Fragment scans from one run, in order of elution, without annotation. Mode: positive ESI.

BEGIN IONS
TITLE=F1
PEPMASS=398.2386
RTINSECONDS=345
398.238 999
311.282 49
179.096 48
268.084 44
86.070 43
END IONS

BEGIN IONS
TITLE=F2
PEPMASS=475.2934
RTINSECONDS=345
307.098 999
251.033 965
363.163 615
364.167 195
308.103 182
252.036 141
269.043 42
419.227 37
253.040 34
174.997 28
309.103 25
381.177 22
END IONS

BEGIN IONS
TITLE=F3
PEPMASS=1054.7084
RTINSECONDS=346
483.339 999
685.450 754
596.426 738
370.252 730
441.266 510
695.496 394
686.454 287
484.343 271
597.429 249
227.160 248
696.500 165
328.177 163
371.255 148
459.277 128
END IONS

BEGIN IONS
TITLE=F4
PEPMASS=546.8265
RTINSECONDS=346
490.280 999
546.826 929
388.738 581
490.783 529
424.732 448
362.193 360
389.241 359
425.233 334
481.277 200
491.282 167
86.069 166
379.733 163
433.738 156
481.780 148
END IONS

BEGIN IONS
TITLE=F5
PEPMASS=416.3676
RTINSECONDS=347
311.284 999
132.079 781
312.289 194
416.368 181
133.082 94
114.068 89
150.091 68
251.033 60
88.049 57
84.053 54
283.248 41
119.064 36
70.035 33
313.290 33
END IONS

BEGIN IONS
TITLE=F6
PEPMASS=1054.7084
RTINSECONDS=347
483.339 999
370.252 726
596.426 697
685.451 696
441.266 523
695.496 326
686.454 273
484.343 272
227.160 267
597.429 256
328.177 174
696.500 155
371.254 142
442.270 138
END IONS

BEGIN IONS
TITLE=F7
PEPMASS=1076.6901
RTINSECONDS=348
1076.690 999
1074.674 51
707.433 46
832.507 33
963.604 17
708.436 14
836.483 14
833.510 13
964.612 9
685.450 6
594.350 6
483.340 6
837.472 6
441.266 6
END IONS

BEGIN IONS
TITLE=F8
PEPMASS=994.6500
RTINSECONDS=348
685.451 999
994.651 922
441.272 508
554.375 405
686.455 404
227.161 304
423.279 287
310.191 268
328.179 203
653.448 189
328.198 185
536.364 181
881.566 160
229.103 154
END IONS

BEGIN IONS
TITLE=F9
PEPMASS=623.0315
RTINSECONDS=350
540.004 999
623.031 952
477.985 427
558.014 357
393.964 233
475.989 221
455.983 205
413.970 166
415.967 131
331.944 111
541.007 96
351.951 85
457.979 69
289.932 68
END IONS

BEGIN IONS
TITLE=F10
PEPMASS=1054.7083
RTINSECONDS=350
483.339 999
685.451 831
596.426 770
441.265 594
370.253 509
695.496 382
484.342 273
686.453 271
227.161 266
481.325 251
459.273 233
597.428 185
328.178 169
594.412 161
END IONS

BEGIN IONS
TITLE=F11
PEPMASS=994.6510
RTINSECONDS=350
685.451 999
994.650 892
441.271 556
554.374 440
686.454 379
227.161 375
310.192 333
423.279 289
328.181 269
536.365 185
342.194 181
653.450 172
881.564 162
229.103 157
END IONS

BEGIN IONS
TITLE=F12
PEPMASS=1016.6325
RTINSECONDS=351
1016.633 999
707.430 8
903.550 5
END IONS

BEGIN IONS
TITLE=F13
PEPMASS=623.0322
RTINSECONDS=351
540.004 999
623.031 877
477.986 397
558.015 343
455.983 238
475.990 234
393.964 216
413.971 161
415.967 144
331.945 138
541.006 119
351.952 94
457.979 85
289.933 76
END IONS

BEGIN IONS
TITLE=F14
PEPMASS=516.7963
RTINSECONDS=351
516.797 999
460.256 599
460.755 481
358.708 343
394.701 311
403.709 190
359.209 163
362.193 139
395.203 131
86.069 120
102.029 115
362.701 106
461.758 103
417.711 100
END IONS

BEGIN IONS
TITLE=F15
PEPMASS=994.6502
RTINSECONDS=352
685.450 999
994.650 711
441.272 511
554.374 414
227.161 384
686.454 370
310.191 351
328.178 319
423.277 300
342.194 192
536.364 189
86.069 180
229.103 175
199.164 172
END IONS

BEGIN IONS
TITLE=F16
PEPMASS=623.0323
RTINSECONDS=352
540.004 999
623.031 898
477.985 390
558.015 349
475.990 232
455.984 217
393.964 188
413.971 126
415.967 123
331.945 108
541.006 104
351.951 87
457.980 70
289.931 68
END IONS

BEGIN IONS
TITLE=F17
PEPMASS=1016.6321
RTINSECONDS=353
1016.633 999
707.437 12
772.453 10
903.538 5
904.546 5
END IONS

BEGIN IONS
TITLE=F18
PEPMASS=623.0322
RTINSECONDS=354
540.004 999
623.031 789
477.985 366
558.015 321
393.964 244
475.990 221
455.983 204
413.970 158
415.966 133
331.944 129
351.953 109
541.007 91
289.932 90
457.978 63
END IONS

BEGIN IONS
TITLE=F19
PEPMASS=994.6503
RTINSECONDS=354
994.651 999
685.451 626
657.419 363
441.276 335
554.374 311
328.180 243
671.437 240
227.161 227
413.234 208
686.454 204
423.279 198
229.104 194
342.197 182
881.561 175
END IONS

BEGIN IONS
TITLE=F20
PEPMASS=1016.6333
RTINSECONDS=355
1016.632 999
1012.675 17
1013.661 13
127.015 12
173.002 9
687.455 9
441.264 9
338.220 9
227.159 9
903.552 8
944.643 8
457.316 8
707.445 7
685.438 7
END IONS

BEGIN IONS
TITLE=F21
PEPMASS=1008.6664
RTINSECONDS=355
685.451 999
1008.666 999
441.266 452
686.455 376
568.394 332
455.306 315
227.161 279
324.208 253
437.296 227
328.178 209
667.459 182
342.216 175
554.354 165
895.581 154
END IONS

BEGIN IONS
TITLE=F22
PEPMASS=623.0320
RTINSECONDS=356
540.004 999
623.032 930
477.986 385
558.015 313
475.989 239
393.963 230
455.983 191
413.971 147
331.945 133
415.967 130
541.006 94
351.953 79
457.979 67
289.931 66
END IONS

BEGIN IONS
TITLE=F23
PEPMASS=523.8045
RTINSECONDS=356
523.804 999
467.261 502
365.717 333
467.760 329
362.195 215
401.709 196
366.219 154
402.212 150
86.069 145
468.264 116
410.718 76
311.288 72
362.697 67
458.260 61
END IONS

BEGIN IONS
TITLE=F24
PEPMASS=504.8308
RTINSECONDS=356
227.160 999
199.163 851
86.069 846
328.176 747
324.205 663
201.107 638
342.218 568
502.375 566
441.266 461
229.104 420
195.157 407
296.212 369
503.308 317
130.027 280
END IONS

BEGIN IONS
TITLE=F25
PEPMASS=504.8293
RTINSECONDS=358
86.069 999
503.310 944
502.375 853
227.161 759
199.164 743
342.218 548
328.179 504
501.374 502
201.107 491
324.208 423
195.154 358
229.102 349
84.017 334
441.262 292
END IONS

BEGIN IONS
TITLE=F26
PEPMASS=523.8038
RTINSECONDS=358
523.804 999
467.261 559
467.762 328
401.710 255
362.195 248
365.716 240
362.695 154
468.264 129
402.213 122
86.069 106
366.218 91
410.713 72
510.263 64
353.203 58
END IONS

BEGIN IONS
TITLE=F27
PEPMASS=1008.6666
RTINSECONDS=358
685.451 999
1008.666 963
441.266 494
686.454 377
455.306 366
568.394 353
227.161 324
324.208 306
437.296 269
328.178 253
342.215 207
667.458 198
554.354 181
895.579 161
END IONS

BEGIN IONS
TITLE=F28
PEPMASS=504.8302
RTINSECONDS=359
503.309 999
502.377 611
501.375 330
86.069 287
227.161 230
201.106 156
199.163 151
324.209 130
441.271 129
328.177 129
342.213 128
102.029 123
195.159 122
245.170 112
END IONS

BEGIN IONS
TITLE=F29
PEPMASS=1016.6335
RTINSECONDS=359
1016.632 999
227.162 10
1012.677 9
693.419 7
688.456 6
324.206 6
917.555 5
END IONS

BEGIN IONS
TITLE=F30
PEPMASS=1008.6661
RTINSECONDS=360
685.451 999
1008.666 881
441.266 496
686.454 369
455.306 350
568.393 348
227.161 330
324.207 315
437.296 251
328.178 245
342.215 207
667.458 177
895.580 172
554.353 168
END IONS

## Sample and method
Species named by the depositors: Skin microbe isolates
Instrument: impact HD
Study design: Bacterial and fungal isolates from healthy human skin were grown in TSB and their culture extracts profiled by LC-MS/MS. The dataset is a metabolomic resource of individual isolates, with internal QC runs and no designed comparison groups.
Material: culture extract of skin isolate
Setting: human skin isolate
Medium: TSB
Extract: SPE HLB, 100% MeOH elution
Project: Human Skin Microbiome Isolates
Tags: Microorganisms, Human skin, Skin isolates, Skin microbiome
